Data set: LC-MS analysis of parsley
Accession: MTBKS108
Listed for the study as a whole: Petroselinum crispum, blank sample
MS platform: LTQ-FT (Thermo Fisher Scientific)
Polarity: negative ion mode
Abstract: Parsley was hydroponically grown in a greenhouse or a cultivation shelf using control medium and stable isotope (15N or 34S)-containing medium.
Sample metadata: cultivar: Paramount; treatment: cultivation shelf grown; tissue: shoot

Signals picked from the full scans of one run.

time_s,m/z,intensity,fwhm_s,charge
2570,1082.411,5.9e4,12,1
2570,761.252,5.4e4,19,1
2570,393.177,5.2e4,13,1
2570,1159.373,3.8e4,23,-
2570,341.124,3.3e4,21,1
2570,1021.342,2.6e4,15,1
2570,690.966,2.2e4,51,-
2572,1093.436,5.5e4,12,1
2572,1254.429,3.8e4,21,1
2574,913.373,7.4e4,13,1
2574,355.086,3.7e4,25,1
2574,335.171,2.8e4,19,-
2574,863.320,2.6e4,21,1
2574,475.219,2.5e4,23,1
2574,349.187,2.5e4,23,-
2576,989.332,5.3e4,17,1
2576,443.193,3.0e4,17,-
2576,641.266,2.9e4,43,1
2576,503.250,2.6e4,17,-
2578,859.419,9.2e4,29,1
2578,485.224,6.2e4,15,1
2578,619.188,2.9e4,17,1
2578,939.279,2.8e4,19,1
2578,601.177,2.5e4,19,1
2578,582.183,2.3e4,15,-
2578,614.210,2.3e4,17,-
2580,499.219,4.5e4,17,1
2580,591.266,4.1e4,46,-
2580,521.188,2.7e4,13,-
2580,748.246,2.6e4,15,1
2585,1158.369,6.7e4,10,-
2585,595.224,5.8e4,23,1
2585,822.246,2.1e4,14,1
2587,688.726,4.6e4,10,-
2587,521.203,4.3e4,17,1
2587,977.259,4.0e4,14,1
2587,1106.410,3.2e4,12,1
2587,751.220,2.5e4,14,1
2589,857.403,7.6e4,34,1
2589,763.283,3.4e4,32,1
2589,693.233,2.8e4,14,1
2589,771.402,2.8e4,14,1
2591,641.303,5.0e4,14,1
2591,419.192,4.1e4,19,1
2591,609.146,3.9e4,33,1
2591,583.224,3.5e4,21,1
2593,651.267,5.6e4,21,1
2593,557.188,2.9e4,17,-
2597,647.219,8.9e4,15,1
2597,379.197,2.7e4,17,1
2597,1041.254,2.2e4,15,1
2599,567.266,3.9e4,13,1
2599,441.198,2.9e4,15,-
2599,637.141,2.4e4,13,1
2601,417.177,7.3e4,30,-
2601,809.345,3.9e4,20,1
2601,923.304,2.9e4,15,1
2601,461.240,2.9e4,17,1
2601,349.187,2.9e4,39,-
2601,371.171,2.6e4,22,1
2601,773.288,2.5e4,20,1
2601,495.208,2.5e4,17,-
2601,473.203,2.4e4,30,1
2603,415.161,8.3e4,20,1
2603,519.172,7.3e4,18,1
2603,395.192,5.8e4,42,-
2603,473.167,4.5e4,18,1
2603,685.271,4.3e4,29,1
2606,829.277,6.8e4,13,1
2606,821.345,5.8e4,18,1
2606,829.314,4.6e4,18,1
2606,1044.338,4.1e4,22,1
2606,741.189,4.0e4,15,1
2606,665.303,3.2e4,18,1
2606,569.225,3.0e4,16,1
2608,769.256,7.1e4,20,1
2608,725.268,3.0e4,22,1
2610,619.188,6.1e4,16,1
2610,687.287,2.9e4,16,-
2610,917.404,2.3e4,16,1
2612,355.104,1.1e5,22,-
2612,453.198,6.6e4,13,-
2612,569.245,5.5e4,13,1
2612,809.310,4.4e4,13,1
2612,545.225,3.7e4,16,1
2612,377.182,2.9e4,20,-
2612,823.362,2.5e4,20,-
2612,895.418,2.2e4,18,1
2612,401.109,2.1e4,25,-
2612,855.330,2.1e4,13,1
2615,717.261,6.0e4,18,1
2615,1074.348,5.8e4,13,1
2615,361.150,5.1e4,20,1
2615,849.359,4.8e4,16,1
2615,923.320,4.0e4,13,1
2615,691.246,3.8e4,18,1
2615,418.099,2.3e4,25,-
2615,787.267,2.2e4,25,-
2617,613.214,1.1e5,16,1
2617,497.167,1.1e5,18,1
2617,545.188,7.3e4,16,1
2617,901.299,6.7e4,14,1
2617,547.113,2.8e4,18,1
2617,741.301,2.3e4,22,1
2619,699.179,8.7e4,14,1
2619,819.330,2.3e4,29,1
2621,373.150,3.5e4,14,-
2621,535.182,2.5e4,16,-
2621,581.188,2.2e4,16,1
2621,1088.327,2.2e4,16,1
2624,565.193,1.0e5,17,1
2624,393.177,5.4e4,39,1
2626,633.240,3.8e4,20,1
2626,1076.292,3.1e4,15,1
2626,501.234,3.0e4,17,1
2626,657.203,2.6e4,15,-
2626,737.252,2.4e4,17,1
2628,688.224,8.1e4,18,1
2628,299.079,4.5e4,24,1
2628,1032.302,4.3e4,15,1
2628,687.144,2.5e4,15,-
2630,857.403,6.4e4,17,1
2630,718.235,4.7e4,15,-
2630,673.236,4.1e4,13,1
2630,343.068,4.0e4,24,1
2630,1062.312,3.8e4,13,1
2632,417.213,8.7e4,15,1
2632,431.156,3.4e4,17,-
2632,514.187,2.2e4,26,-
2634,441.198,5.2e4,13,1
2634,467.120,5.0e4,15,1
2634,583.334,3.5e4,30,1
2634,485.224,2.2e4,15,-
2637,551.271,2.3e4,23,1
2639,419.192,7.1e4,8,-
2639,275.067,3.0e4,40,-
2641,609.219,3.2e4,34,1
2641,547.167,2.3e4,15,1
2643,725.267,3.8e4,19,1
2643,607.261,2.5e4,15,-
2645,859.419,3.3e4,15,1
2645,1069.306,2.6e4,28,1
2647,419.192,1.2e5,9,1
2647,761.266,6.0e4,30,1
2647,709.273,5.5e4,25,1
2647,483.209,3.6e4,19,1
2647,945.419,3.4e4,23,1
2647,755.183,3.2e4,13,1
2647,587.198,2.8e4,19,-
2647,614.187,2.3e4,41,-
2649,417.177,1.1e5,29,1
2649,835.361,5.4e4,19,1
2649,383.135,4.6e4,19,1
2649,695.146,4.6e4,17,1
2649,1093.364,4.0e4,15,1
2649,1129.385,3.4e4,13,1
2649,871.382,3.3e4,15,1
2649,693.251,3.0e4,17,1
2649,1351.368,2.6e4,15,1
2649,475.182,2.5e4,28,1
2651,373.187,4.2e4,23,1
2651,877.299,3.5e4,17,1
2651,812.197,2.8e4,15,-
2651,631.225,2.5e4,19,1
2651,1019.457,2.4e4,27,1
2654,603.157,5.8e4,20,1
2654,723.141,2.4e4,27,1
2656,905.367,4.8e4,19,1
2656,465.198,4.2e4,19,1
2656,1163.370,3.0e4,15,1
2656,550.178,2.4e4,19,-
2658,615.193,4.3e4,22,1
2658,651.267,4.2e4,19,1
2658,613.250,3.6e4,15,1
2658,881.366,3.0e4,12,1
2658,697.273,2.9e4,21,1
2658,951.372,2.6e4,10,-
2658,463.088,2.4e4,12,-
2658,1139.371,2.2e4,10,1
2662,678.149,1.2e5,18,1
2662,881.403,4.5e4,14,1
2662,927.408,3.3e4,12,1
2662,477.198,3.1e4,18,1
2662,943.403,3.0e4,36,-
2662,736.192,2.9e4,18,1
2662,855.387,2.6e4,47,1
2664,687.214,9.7e4,17,1
2664,463.219,6.4e4,21,1
2664,597.240,4.6e4,18,1
2664,729.391,4.0e4,28,-
2664,559.167,3.0e4,26,1
2666,589.250,9.5e4,17,1
2666,921.435,7.7e4,13,1
2666,415.161,4.5e4,19,1
2667,566.245,7.3e4,13,1
2667,919.418,5.6e4,11,1
2667,637.272,3.5e4,15,1
2667,851.300,3.3e4,19,1
2667,917.402,2.8e4,13,1
2667,779.323,2.2e4,13,1
